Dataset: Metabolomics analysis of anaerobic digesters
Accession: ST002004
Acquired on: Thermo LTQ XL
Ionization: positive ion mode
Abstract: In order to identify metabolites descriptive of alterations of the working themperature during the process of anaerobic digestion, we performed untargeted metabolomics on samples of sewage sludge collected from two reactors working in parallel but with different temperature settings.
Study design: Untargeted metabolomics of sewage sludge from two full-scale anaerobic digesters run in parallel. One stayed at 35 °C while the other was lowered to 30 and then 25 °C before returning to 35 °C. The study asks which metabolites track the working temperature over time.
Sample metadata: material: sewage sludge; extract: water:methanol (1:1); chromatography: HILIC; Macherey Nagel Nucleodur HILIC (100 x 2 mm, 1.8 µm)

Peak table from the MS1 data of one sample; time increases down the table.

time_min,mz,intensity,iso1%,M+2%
21.82,118.086,5.3e4,-,-
21.82,117.113,4.6e4,-,-
21.83,204.141,9.2e3,-,-
21.85,88.075,4.0e4,-,-
21.85,164.080,1.7e4,-,-
21.86,64.015,2.9e5,-,-
21.86,74.096,1.0e5,-,-
21.88,105.042,1.3e4,-,-
21.88,281.189,1.1e4,-,-
21.88,114.893,1.0e4,-,-
21.89,83.060,1.1e4,-,-
21.92,81.988,2.7e4,-,-
21.95,547.402,9.3e3,-,-
21.97,224.128,1.0e4,-,-
21.98,164.107,8.9e4,-,-
21.98,449.217,8.9e3,-,-
22.00,267.171,9.5e3,-,-
22.01,164.121,1.1e4,-,-
22.01,164.124,8.4e3,-,-
22.03,114.091,1.4e4,-,-
22.03,151.096,1.1e4,-,-
22.03,166.116,1.0e4,-,-
22.03,438.378,9.1e3,-,-
22.04,64.015,2.7e5,-,-
22.04,166.114,1.8e4,-,-
22.04,325.072,1.7e4,-,-
22.04,104.992,1.4e4,-,-
22.04,222.005,1.0e4,-,-
22.06,146.093,1.8e4,-,-
22.06,503.376,1.4e4,-,-
22.06,378.322,9.3e3,-,-
22.09,101.071,1.0e5,-,-
22.09,263.179,9.3e3,-,-
22.10,455.347,1.5e4,-,-
22.10,278.955,9.8e3,-,-
22.12,286.106,1.5e4,-,-
22.13,286.120,1.8e4,-,-
22.13,268.099,1.4e4,-,-
22.13,194.117,8.5e3,-,-
22.18,77.071,1.4e4,-,-
22.18,391.284,8.2e3,-,-
22.19,286.107,1.7e4,-,-
22.21,60.044,4.1e5,-,-
22.21,112.896,2.6e4,-,-
22.21,507.328,8.5e3,-,-
22.22,382.029,1.0e4,-,-
22.22,399.999,9.1e3,-,-
22.22,611.355,8.6e3,-,-
22.22,155.154,8.5e3,-,-
22.22,138.938,8.5e3,-,-
22.24,165.109,3.1e5,5,-
22.24,64.015,2.4e5,-,-
22.24,114.091,1.8e4,-,-
22.24,146.980,1.0e4,-,-
22.28,96.921,1.2e4,-,-
22.30,64.015,2.7e5,-,-
22.30,164.122,9.5e3,-,-
22.33,164.049,1.4e4,-,-
22.33,98.975,1.0e4,-,-
22.37,165.109,2.8e5,-,-
22.37,164.171,1.5e4,-,-
22.37,459.351,1.1e4,-,-
22.37,325.069,1.0e4,-,-
22.37,109.076,8.2e3,-,-
22.39,167.110,9.0e3,-,-
22.42,123.091,4.1e5,3,-
22.42,146.094,1.8e4,-,-
22.42,286.106,1.4e4,-,-
22.42,81.044,9.1e3,-,-
22.43,288.117,1.2e4,-,-
22.43,267.172,8.2e3,-,-
22.45,164.140,1.3e4,-,-
22.48,268.103,1.0e4,-,-
22.49,178.125,2.0e4,-,-
22.51,165.109,3.0e5,-,-
22.51,164.123,9.9e3,-,-
22.52,64.015,2.7e5,-,-
22.52,286.122,1.4e4,-,-
22.52,104.107,1.3e4,-,-
22.52,109.076,8.1e3,-,-
22.54,164.113,7.4e4,-,-
22.55,222.163,1.3e4,-,-
22.55,146.099,1.1e4,-,-
22.55,80.993,8.2e3,-,-
22.57,60.044,4.0e5,-,-
22.57,358.368,1.0e4,-,-
22.57,104.992,8.9e3,-,-
22.58,326.066,1.3e4,-,-
22.58,382.028,8.4e3,-,-
22.63,164.103,3.3e4,-,-
22.63,286.107,1.5e4,-,-
22.64,165.109,2.8e5,-,-
22.64,164.107,8.7e4,-,-
22.64,164.080,1.6e4,-,-
22.64,114.091,1.4e4,-,-
22.64,204.141,1.1e4,-,-
22.64,81.044,9.6e3,-,-
22.64,151.096,8.7e3,-,-
22.66,60.044,3.9e5,-,-
22.66,195.122,9.4e3,-,-
22.69,60.044,4.0e5,-,-
22.69,64.015,2.5e5,-,-
22.70,74.096,7.3e4,-,-
22.72,123.091,3.6e5,-,-
22.74,164.115,2.7e4,-,-
22.74,164.103,2.6e4,-,-
22.74,59.061,1.6e4,-,-
22.74,104.992,8.6e3,-,-
22.75,165.109,2.4e5,-,-
22.75,74.096,8.2e4,-,-
22.75,120.966,1.6e4,-,-
22.75,164.140,1.4e4,-,-
22.75,297.991,1.2e4,-,-
22.75,79.990,9.7e3,-,-
22.77,60.044,4.3e5,-,-
22.77,64.015,2.5e5,-,-
22.77,164.100,1.9e4,-,-
22.77,268.097,1.5e4,-,-
22.77,325.072,1.4e4,-,-
22.77,164.121,1.4e4,-,-
22.77,96.922,9.0e3,-,-
22.77,482.405,8.8e3,-,-
22.77,507.328,8.0e3,-,-
22.81,112.896,1.5e4,-,-
22.83,267.172,8.9e3,-,-
22.83,56.049,8.3e3,-,-
22.84,118.086,1.0e5,-,-
22.84,178.125,1.9e4,-,-
22.86,123.091,4.0e5,-,-
22.86,81.988,2.3e4,-,-
22.86,279.159,1.7e4,-,-
22.86,146.099,1.3e4,-,-
22.86,372.347,8.0e3,-,-
22.87,286.121,1.2e4,-,-
22.87,96.922,8.8e3,-,-
22.89,146.093,1.5e4,-,-
22.92,328.321,8.6e3,-,-
22.93,164.106,6.9e4,-,-
22.93,171.149,6.5e4,-,-
22.93,400.000,8.8e3,-,-
22.95,123.091,3.4e5,-,-
22.95,150.094,1.2e4,-,-
22.96,64.015,2.5e5,-,-
22.98,112.895,2.2e4,-,-
22.98,164.094,1.1e4,-,-
22.99,60.044,3.7e5,-,-
22.99,263.178,1.0e4,-,-
22.99,105.042,8.6e3,-,-
23.01,118.086,9.9e4,-,-
23.01,286.121,1.1e4,-,-
23.02,96.921,1.2e4,-,-
23.04,123.091,3.3e5,-,-
23.04,281.189,1.1e4,-,-
23.07,356.352,8.8e3,-,-
23.08,60.044,4.0e5,-,-
23.08,289.113,8.2e3,-,-
23.10,507.328,9.5e3,-,-
23.10,104.992,9.5e3,-,-
23.11,123.091,3.2e5,-,-
23.11,165.109,2.2e5,-,-
23.11,101.071,8.5e4,-,-
23.13,64.015,2.3e5,-,-
23.13,59.061,1.5e4,-,-
23.14,268.097,1.9e4,-,-
23.16,83.060,9.7e3,-,-
23.16,82.052,8.9e3,-,-
23.16,104.107,8.7e3,-,-
23.17,120.966,1.4e4,-,-
23.17,146.094,1.4e4,-,-
23.17,268.103,1.1e4,-,-
23.19,60.044,4.2e5,-,-
23.19,165.109,2.3e5,-,-
23.19,81.988,2.2e4,-,-
23.19,326.067,1.4e4,-,-
23.19,286.107,1.3e4,-,-
23.19,167.110,1.1e4,-,-
23.19,459.351,1.0e4,-,-
23.19,212.086,8.7e3,-,-
23.22,415.324,8.5e3,-,-
23.23,164.140,1.1e4,-,-
23.25,165.109,2.0e5,-,-
23.28,123.091,3.0e5,-,-
23.28,286.122,1.1e4,-,-
23.29,60.044,4.3e5,-,-
23.29,364.091,1.6e4,-,-
23.29,146.094,1.3e4,-,-
23.31,64.015,2.2e5,-,-
23.32,325.072,1.2e4,-,-
23.32,201.026,9.6e3,-,-
23.32,95.024,9.2e3,-,-
23.34,60.044,4.0e5,-,-
23.34,59.059,2.7e4,-,-
23.34,81.044,1.0e4,-,-
23.34,328.321,9.8e3,-,-
23.35,120.966,1.2e4,-,-
23.40,479.279,1.2e4,-,-
23.43,164.116,2.3e4,-,-
23.43,164.080,1.3e4,-,-
23.43,286.107,1.0e4,-,-
23.44,164.106,6.1e4,-,-
